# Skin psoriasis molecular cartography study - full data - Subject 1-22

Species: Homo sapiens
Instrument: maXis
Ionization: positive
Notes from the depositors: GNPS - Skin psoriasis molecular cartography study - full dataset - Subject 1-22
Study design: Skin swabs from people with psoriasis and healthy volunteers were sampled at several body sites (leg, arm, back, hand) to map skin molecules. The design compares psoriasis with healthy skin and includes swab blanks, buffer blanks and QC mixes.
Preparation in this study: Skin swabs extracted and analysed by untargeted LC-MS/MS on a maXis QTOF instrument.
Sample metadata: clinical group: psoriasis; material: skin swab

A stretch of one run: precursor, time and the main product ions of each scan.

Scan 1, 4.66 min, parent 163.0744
mz = [131.0487,131.7793,147.8484,163.0750]
intensity = [198,25,59,1000]

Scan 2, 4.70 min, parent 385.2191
mz = [134.0114,171.1422,179.0739,194.9808,205.9554,274.0573,329.2087,340.1353,385.2227]
intensity = [151,110,235,119,70,116,157,90,1000]

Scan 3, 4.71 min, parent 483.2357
mz = [95.0888,114.0917,133.0933,168.1064,175.1314,177.1087,213.0884,221.1372,308.0819,313.2009,314.1051,351.1240,393.2358,442.2869,447.3094,468.9978,481.1849,481.2758,483.2365]
intensity = [38,25,47,46,37,25,24,18,25,25,35,34,30,31,26,27,19,24,1000]

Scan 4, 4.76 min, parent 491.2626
mz = [135.1007,137.0590,163.0753,164.0785,179.0706,207.1015,221.1180]
intensity = [109,124,1000,62,83,93,58]

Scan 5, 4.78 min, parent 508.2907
mz = [135.1002,137.0591,163.0760,164.0806,491.2648,492.2678,508.2874]
intensity = [51,122,1000,133,139,56,46]

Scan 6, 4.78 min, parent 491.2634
mz = [135.1016,137.0604,163.0749,164.0787]
intensity = [100,148,1000,147]

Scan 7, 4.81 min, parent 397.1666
mz = [137.0582,163.0754,177.0915,179.0703,181.0731,199.1434,219.1040,221.0771,395.0717,395.1429]
intensity = [206,76,246,1000,50,45,62,139,42,326]

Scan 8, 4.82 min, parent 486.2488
mz = [122.0375,126.1265,133.0863,137.0604,151.0820,165.1144,166.0928,172.1314,173.1336,179.0665,206.0162,214.1427,217.1127,233.0430,246.1171,304.1779,306.1368,308.1898,309.1848,350.1969,351.1935,422.9949,433.2096,440.2607,441.1768,469.1233,484.1952,486.2501]
intensity = [29,40,32,259,28,29,34,90,27,47,28,36,61,44,35,29,29,72,40,135,25,30,35,29,32,31,63,1000]

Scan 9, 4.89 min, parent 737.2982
mz = [117.0920,133.0879,166.0912,177.1106,239.1659,317.2968,353.2148,354.0871,365.1342,366.1310,366.1610,393.1277,394.1302,395.1456,396.1487,397.1511,400.2338,410.1669,737.2949]
intensity = [80,108,61,126,49,43,78,49,345,46,52,325,60,1000,178,56,46,77,50]

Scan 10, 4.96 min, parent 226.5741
mz = [97.0626,137.0603,161.0593,183.0981,201.0213,201.9963,215.0685,217.0204]
intensity = [184,1000,229,105,147,99,193,91]

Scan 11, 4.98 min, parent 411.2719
mz = [163.0359,179.0695,195.1082,289.1193,397.1552,399.6972,409.1764,411.2704]
intensity = [86,133,103,88,123,43,157,1000]

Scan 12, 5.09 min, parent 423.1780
mz = [125.0902,129.1016,191.0101,202.9834,228.0547,313.1954,326.0215,343.0379,383.2524,421.1505,423.1790]
intensity = [74,105,89,93,61,79,61,70,79,84,1000]

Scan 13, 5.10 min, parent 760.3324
mz = [97.9911,165.0785,166.0910,177.1106,179.0661,199.1291,207.1037,223.1452,244.0784,259.0866,259.1070,269.1276,281.0814,301.1073,313.1085,321.1083,353.1401,355.1143,371.2318,373.1976,375.2460,531.1989,532.2054,547.2255,549.2057,561.2441,743.3018,760.3223]
intensity = [103,136,107,174,211,136,125,107,105,114,118,107,113,229,686,127,131,506,103,118,125,1000,325,114,183,122,151,786]

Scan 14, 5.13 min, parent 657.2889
mz = [89.0614,113.0623,117.0915,133.0817,135.0986,151.0987,157.0860,174.1140,176.0992,177.1111,183.0211,192.0709,221.1378,225.1071,228.1478,243.9731,332.1364,396.2402,409.1585,410.1655,475.1571,485.2985,509.2193,524.1980,529.1301,559.1774,642.2870,657.2943]
intensity = [71,36,60,132,35,49,47,48,60,180,46,38,137,44,37,42,49,38,77,41,38,40,37,36,38,38,40,1000]

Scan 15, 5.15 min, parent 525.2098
mz = [89.0590,132.0801,133.0267,133.1187,158.0756,175.0907,176.0531,177.1096,178.1133,183.0163,207.0552,209.0733,237.0801,355.1860,371.1376,383.1775,399.1486,453.1736,462.0829,473.2714,480.9936,483.0632,488.3290,489.2876,491.2357,506.1775,509.3763,525.2118]
intensity = [178,101,105,67,97,67,80,161,57,89,84,116,45,72,71,50,68,78,46,52,72,38,53,42,65,52,35,1000]

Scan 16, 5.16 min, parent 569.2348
mz = [117.0884,133.0857,136.0904,137.0590,177.1100,179.0726,191.1109,197.0719,199.1022,217.1020,249.1489,254.1034,271.0718,273.1058,281.0308,284.1880,335.0876,381.2291,398.1552,413.1444,420.9588,469.0872,473.0522,525.2194,531.0793,548.3365,549.3223,569.2338]
intensity = [101,84,27,41,37,34,28,36,42,34,30,34,28,27,41,30,30,39,91,27,34,29,32,27,30,41,28,1000]

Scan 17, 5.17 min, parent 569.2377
mz = [89.0605,99.0772,100.0851,129.0580,131.0670,133.0835,137.0584,155.0988,156.0729,163.0771,175.1059,177.1163,178.1305,201.1150,236.9540,248.0369,249.0062,273.1054,287.1422,315.1803,323.1387,327.2344,330.2040,381.2137,395.1589,415.2472,433.2221,569.2336]
intensity = [83,69,62,39,36,86,50,50,49,61,56,40,55,41,45,37,53,55,34,41,35,43,36,54,40,36,65,1000]

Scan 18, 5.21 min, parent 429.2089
mz = [105.0731,111.0859,163.0713,179.0702,211.0027,219.1050,221.0764,231.1772,247.0309,272.0501,299.1196,300.1082,304.2006,314.1036,339.1901,382.1512,393.0963,394.1462,397.1662,402.2177,427.2491,429.2092]
intensity = [93,109,81,166,69,59,99,96,34,84,31,16,71,81,47,50,69,49,154,54,72,1000]

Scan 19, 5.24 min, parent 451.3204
mz = [97.0635,128.0729,137.0606,138.0697,177.1129,205.0322,215.0424,237.1245,268.2625,269.2668,271.1008,294.0685,392.0338,433.2681,451.3163]
intensity = [57,54,44,50,63,50,50,44,1000,96,44,47,55,61,589]

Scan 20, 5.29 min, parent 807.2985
mz = [89.0624,99.0844,180.0796,181.0813,275.0938,305.0170,314.1108,334.1887,353.1153,356.1211,372.0859,407.1561,437.1527,437.1953,513.2334,531.3405,543.2130,545.1685,556.2980,557.1648,558.1863,563.2076,571.2127,712.0787,718.0484,731.1102,765.3009,807.2969]
intensity = [73,58,55,85,59,51,57,53,57,55,58,52,45,541,43,42,74,61,59,56,56,65,51,46,60,44,48,1000]

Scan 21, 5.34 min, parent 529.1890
mz = [102.0711,117.1019,133.0862,177.1120,179.0653,209.0842,232.1265,241.2503,243.0572,243.1525,267.0929,271.0795,272.0811,281.1008,282.1028,283.1086,287.1444,299.1099,305.1369,312.1066,327.2357,441.1279,455.1523,471.1327,477.2785,501.1555,513.0718,529.1865]
intensity = [14,15,37,39,13,16,13,14,20,15,12,142,36,123,26,17,13,50,13,12,13,17,15,14,13,25,13,1000]

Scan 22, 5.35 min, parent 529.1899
mz = [89.0608,103.0745,115.0780,124.0805,133.0875,134.0859,151.1133,173.0958,180.0355,183.1362,185.0516,203.1313,250.0753,271.0792,272.0776,281.0995,282.1114,299.1072,371.2284,375.2098,385.2196,441.1227,441.1474,443.1428,455.1436,502.1902,527.3470,529.1888]
intensity = [8,13,12,10,10,8,9,12,9,10,11,9,9,183,18,155,12,41,14,9,10,14,14,8,11,11,10,1000]

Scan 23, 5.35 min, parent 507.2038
mz = [105.0207,157.0183,157.0481,158.0464,160.0539,167.0375,168.0352,177.1127,195.1130,203.0910,204.0884,205.0111,205.0987,206.0444,229.0858,235.0949,237.9571,242.0903,255.0789,259.1718,261.0639,277.1350,301.1801,318.2944,329.1559,335.1699,346.9536,417.0386]
intensity = [172,127,688,136,169,114,253,234,159,1000,393,182,153,192,127,221,110,110,117,107,218,240,218,120,110,153,153,166]

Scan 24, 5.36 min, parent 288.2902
mz = [95.0888,174.1076,191.0887,205.0286,219.0413,224.0184,240.2719,245.1518,253.2653,258.9217,269.0665,270.2841,271.2643,288.2944]
intensity = [137,115,143,154,77,49,51,96,32,105,81,333,143,1000]

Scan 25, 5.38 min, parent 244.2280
mz = [95.0866,125.1022,177.9832,220.9790,227.1986,227.2318,228.2049,244.2302]
intensity = [116,83,116,57,437,28,60,1000]

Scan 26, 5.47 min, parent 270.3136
mz = [158.1898,177.1243]
intensity = [1000,246]

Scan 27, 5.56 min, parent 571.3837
mz = [87.0424,89.0614,97.0625,103.0784,115.0741,123.1134,133.0873,175.1323,177.1140,182.0393,184.0766,199.0932,208.0671,221.1391,239.1625,247.0923,304.0210,347.1724,407.2749,411.2867,431.9571,459.3067,526.1506,529.1331,536.1439,569.2094,569.2819,571.3787]
intensity = [101,147,75,111,135,77,333,121,188,87,99,79,103,157,107,117,77,143,111,115,149,151,79,101,97,123,107,1000]

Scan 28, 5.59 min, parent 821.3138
mz = [131.0627,133.0854,258.0852,272.1016,286.0153,289.1135,297.1283,349.1722,407.1552,419.1452,437.1420,437.2454,438.1588,449.1535,450.1562,491.1630,512.2657,513.3794,531.1995,585.0736,638.9534,643.1534,661.4172,717.8956,789.3837,791.2123,792.2513,821.3135]
intensity = [51,59,32,51,74,50,60,44,32,62,47,33,69,197,96,52,55,38,35,39,47,34,44,39,32,38,34,1000]

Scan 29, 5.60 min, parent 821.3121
mz = [163.0769,177.1115,179.0734,181.0741,215.0631,271.0924,273.0337,294.9946,344.2273,391.1258,429.1603,437.1560,438.9818,449.1597,450.1578,517.0301,530.1762,591.4272,630.0366,698.4296,725.6652,740.2757,794.3157,805.2717,807.3314,809.4678,818.3678,821.3137]
intensity = [41,45,66,40,53,49,47,43,50,48,42,43,37,153,41,30,66,29,56,44,50,39,57,37,36,34,58,1000]

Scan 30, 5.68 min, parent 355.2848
mz = [81.0717,93.0691,95.0818,99.0600,99.0810,105.0660,109.0656,109.1071,119.0507,147.0837,150.0669,156.1460,161.1431,163.0837,163.1511,217.0799,221.1855,243.0933,245.2312,263.1575,263.2386,263.8401,331.3004,337.2338,337.2774,338.2728]
intensity = [289,405,159,323,220,323,319,306,315,52,297,241,272,69,259,138,207,215,224,125,1000,134,444,78,250,159]
